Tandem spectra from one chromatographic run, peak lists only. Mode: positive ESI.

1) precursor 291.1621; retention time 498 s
55.054:22
56.965:23
84.960:61
91.054:33
93.069:27
95.086:23
105.070:29
107.084:23
119.086:23
120.981:25
129.070:21
138.991:100
152.023:42
193.038:39

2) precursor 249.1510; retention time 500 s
55.055:36
56.965:100
74.931:29
81.070:40
91.054:59
93.070:51
97.992:29
105.069:82
119.086:60
134.012:28
138.992:45
152.023:79
169.015:38
183.012:33

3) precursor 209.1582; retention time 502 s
55.055:10
56.965:100
79.054:9
84.959:21
91.054:23
93.070:12
105.069:36
110.997:11
117.070:11
119.085:14
120.981:10
138.991:40
174.985:9
175.015:10

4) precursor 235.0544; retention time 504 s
56.965:100
58.961:22
67.055:22
74.930:25
81.070:21
91.054:49
93.070:27
97.991:26
105.070:38
116.002:21
119.086:34
134.012:26
138.991:18
152.023:42

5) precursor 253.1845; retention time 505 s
56.965:80
74.931:55
81.069:45
91.054:75
93.070:70
95.085:50
97.991:64
105.069:78
107.085:64
119.085:55
121.064:43
134.012:45
138.991:50
152.023:100

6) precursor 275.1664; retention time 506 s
91.055:45
119.049:31
138.991:35
147.044:49
150.030:47
165.055:41
175.039:62
178.026:95
192.041:42
193.049:45
194.021:100
201.054:41
206.020:53
219.065:53

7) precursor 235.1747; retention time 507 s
55.054:34
56.965:91
58.961:35
74.931:54
79.054:42
91.054:80
93.069:39
97.991:85
105.070:82
116.002:46
119.086:50
134.013:60
138.991:50
152.023:100

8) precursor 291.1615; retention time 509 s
55.054:38
56.965:62
81.069:23
84.959:77
91.054:45
93.070:20
97.992:23
105.068:39
107.085:26
119.085:38
120.980:24
121.100:17
138.991:100
152.022:26

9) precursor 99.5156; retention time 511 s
55.935:13
56.965:100
57.935:11
59.930:5
71.952:5
72.938:5
74.975:5
86.993:4
90.947:6
92.986:9
97.007:8

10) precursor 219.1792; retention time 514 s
55.054:24
56.965:44
79.054:32
81.070:28
91.054:100
93.070:24
105.070:59
115.054:24
117.070:27
119.085:35
129.070:27
131.085:29
138.991:29
152.023:25

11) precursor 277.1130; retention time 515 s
56.965:41
58.960:17
81.070:12
84.960:31
91.054:27
93.069:17
95.086:12
105.070:29
107.086:13
119.085:19
131.085:14
138.990:47
145.102:13
194.020:100

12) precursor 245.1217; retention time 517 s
56.965:85
79.054:30
84.959:80
91.055:31
93.070:34
97.991:38
105.069:41
116.002:32
119.084:39
120.981:29
123.044:40
134.012:36
138.991:100
152.023:45

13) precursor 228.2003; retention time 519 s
55.054:100
56.965:31
67.054:68
69.070:18
79.054:28
81.070:58
84.959:35
91.054:20
93.070:17
95.085:63
107.086:10
109.101:10
138.992:41
148.962:11

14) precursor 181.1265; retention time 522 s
53.039:35
55.054:38
56.965:22
59.049:13
67.054:24
69.070:17
79.054:61
81.070:22
91.054:100
93.070:48
95.085:13
105.070:58
107.085:33
108.958:13

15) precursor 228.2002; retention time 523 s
55.054:100
56.965:26
57.070:11
67.054:95
69.070:20
79.054:21
81.070:62
84.959:13
91.054:15
93.070:10
95.085:51
105.070:10
109.101:8
138.991:15

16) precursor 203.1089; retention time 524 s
56.965:41
71.952:11
84.959:50
91.054:20
97.991:9
102.970:14
105.070:13
108.959:11
119.086:8
120.981:27
125.983:9
138.991:100
149.984:9
152.023:17

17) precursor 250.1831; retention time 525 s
55.054:45
56.965:100
74.931:38
79.054:41
91.054:71
93.070:65
95.086:47
105.070:94
107.086:50
119.085:58
134.013:40
152.023:65
161.097:43
203.143:60

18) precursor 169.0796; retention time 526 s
56.965:100
71.952:43
84.960:57
91.054:10
97.007:27
102.970:10
107.973:11
109.023:13
116.031:7
120.981:26
125.983:24
128.030:7
136.046:10
138.991:82

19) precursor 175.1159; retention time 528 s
56.965:41
74.931:48
90.903:28
91.054:70
97.008:22
103.054:39
105.070:28
115.054:47
117.070:40
121.065:42
131.049:77
141.070:24
145.065:100
155.060:27

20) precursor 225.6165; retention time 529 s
55.054:35
56.965:100
67.054:25
79.054:22
81.070:24
84.959:52
91.055:30
95.085:16
105.069:28
120.981:24
138.991:87
148.963:17
152.023:16
169.035:18

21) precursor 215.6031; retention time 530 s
56.965:100
74.931:94
90.903:49
91.054:71
92.903:32
97.991:33
105.070:56
119.085:34
131.086:35
134.013:58
138.990:54
142.078:32
144.934:44
152.023:63

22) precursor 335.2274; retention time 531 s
84.959:53
91.054:62
93.070:77
95.085:48
105.070:100
107.086:84
119.085:84
121.101:49
131.086:57
133.102:76
138.992:61
143.086:43
145.102:69
159.116:43

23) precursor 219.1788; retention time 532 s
55.054:61
56.965:88
67.054:55
76.927:39
79.054:57
81.070:51
91.054:93
93.070:38
95.085:55
105.070:100
119.085:56
136.046:49
138.991:69
152.023:62

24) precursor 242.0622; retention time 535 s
55.935:94
56.965:100
91.054:55
121.028:73
134.036:39
138.992:52
145.029:58
148.962:34
152.024:42
183.011:74
187.038:56
190.021:68
215.033:40
219.028:42

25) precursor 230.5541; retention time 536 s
55.054:7
56.965:19
65.039:8
91.054:100
119.013:43
119.049:8
121.029:13
134.036:8
147.056:9
165.018:8
177.055:32
183.011:7
185.060:9
190.020:7

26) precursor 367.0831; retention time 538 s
81.070:32
93.069:46
95.085:36
105.070:62
107.085:39
109.102:35
119.085:59
121.065:91
121.101:57
143.085:34
145.101:32
159.117:38
193.039:42
207.028:100

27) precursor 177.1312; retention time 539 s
53.039:48
55.018:6
65.039:7
77.039:29
78.046:7
81.033:8
91.054:100
92.058:8
93.070:23
95.049:25
103.054:16
105.045:15
121.065:100
122.068:10

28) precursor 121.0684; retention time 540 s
50.015:8
51.023:100
52.026:5
52.031:6
53.039:32
55.934:8
56.965:9
62.929:5
65.039:31
77.039:17
78.047:16
91.054:32
95.049:9
105.045:12

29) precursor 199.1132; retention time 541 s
56.965:95
67.054:44
74.931:39
79.054:37
81.070:50
91.054:100
97.008:62
105.070:91
108.958:90
116.031:36
117.070:32
126.968:34
129.069:40
149.984:45

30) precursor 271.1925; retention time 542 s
55.054:13
56.965:43
91.054:14
93.069:13
105.070:20
175.028:17
189.013:63
191.008:16
193.038:38
196.000:23
198.017:22
203.010:100
205.005:13
212.015:21

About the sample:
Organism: Psiadia dentata
Sample: method: MS/MS collision energy 40 eV, positive mode; material: leaves
Dataset: LC-MS/MS analysis of Psiadia dentata from Reunion Island
Repository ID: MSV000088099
